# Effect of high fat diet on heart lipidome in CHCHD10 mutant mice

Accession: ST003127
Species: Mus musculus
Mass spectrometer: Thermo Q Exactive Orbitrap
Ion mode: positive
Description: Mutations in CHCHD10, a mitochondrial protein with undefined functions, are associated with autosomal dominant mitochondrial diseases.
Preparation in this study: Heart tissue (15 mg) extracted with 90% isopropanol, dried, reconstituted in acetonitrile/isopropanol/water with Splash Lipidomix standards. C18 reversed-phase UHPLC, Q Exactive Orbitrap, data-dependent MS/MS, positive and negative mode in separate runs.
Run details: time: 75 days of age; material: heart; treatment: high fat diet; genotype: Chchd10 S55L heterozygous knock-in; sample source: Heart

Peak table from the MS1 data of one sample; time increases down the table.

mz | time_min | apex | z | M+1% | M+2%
567.2860 | 4.80 | 3.1e5 | - | - | -
594.4310 | 4.82 | 6.2e5 | 2 | 71 | -
570.3632 | 4.82 | 6.0e5 | 1 | 31 | 7
466.3522 | 4.82 | 4.1e5 | 1 | 31 | -
477.3579 | 4.82 | 3.4e5 | 2 | 54 | -
711.5039 | 4.88 | 4.7e5 | 2 | 70 | -
371.3261 | 4.88 | 3.5e5 | 1 | 21 | -
572.4178 | 4.90 | 6.7e5 | 2 | 61 | -
565.2700 | 4.92 | 6.2e5 | 1 | 31 | -
892.6549 | 4.94 | 3.7e5 | 1 | 51 | 21
337.2730 | 4.96 | 8.7e5 | 1 | 23 | -
689.4908 | 4.96 | 5.2e5 | 2 | 78 | -
550.4048 | 4.98 | 7.6e5 | 2 | 56 | -
667.4775 | 4.98 | 6.8e5 | 2 | 87 | -
433.3314 | 4.98 | 4.3e5 | 2 | 37 | -
848.6287 | 5.00 | 2.1e6 | 1 | 48 | 15
468.3077 | 5.00 | 1.3e6 | 1 | 23 | 5
590.3208 | 5.02 | 1.4e6 | 1 | 35 | 9
606.2944 | 5.02 | 4.5e5 | 1 | 41 | 13
363.2887 | 5.02 | 4.0e5 | 1 | 26 | -
398.3258 | 5.04 | 4.3e6 | 1 | 25 | 4
422.3255 | 5.04 | 1.6e6 | 1 | 24 | 4
645.4647 | 5.06 | 7.4e5 | 2 | 65 | -
528.3918 | 5.06 | 6.4e5 | 2 | 61 | -
540.3521 | 5.08 | 4.4e5 | 1 | 39 | -
332.3305 | 5.16 | 1.7e6 | 1 | 24 | -
623.4517 | 5.16 | 7.5e5 | 2 | 64 | -
506.3787 | 5.16 | 6.6e5 | 2 | 45 | -
994.7233 | 5.16 | 3.7e5 | 1 | 55 | 18
740.5243 | 5.16 | 3.5e5 | 2 | 90 | -
601.4388 | 5.20 | 9.1e5 | 2 | 70 | -
279.2313 | 5.20 | 4.9e5 | 1 | 18 | -
340.3204 | 5.20 | 4.7e5 | 1 | 26 | -
395.2762 | 5.20 | 3.4e5 | 1 | 27 | -
718.5115 | 5.22 | 6.0e5 | 2 | 77 | -
579.9267 | 5.22 | 5.7e5 | 2 | 42 | -
564.2485 | 5.22 | 4.7e5 | 1 | 19 | -
606.2946 | 5.22 | 4.1e5 | 1 | 43 | -
950.6965 | 5.22 | 3.8e5 | 1 | 43 | -
566.3207 | 5.24 | 5.4e6 | 1 | 33 | -
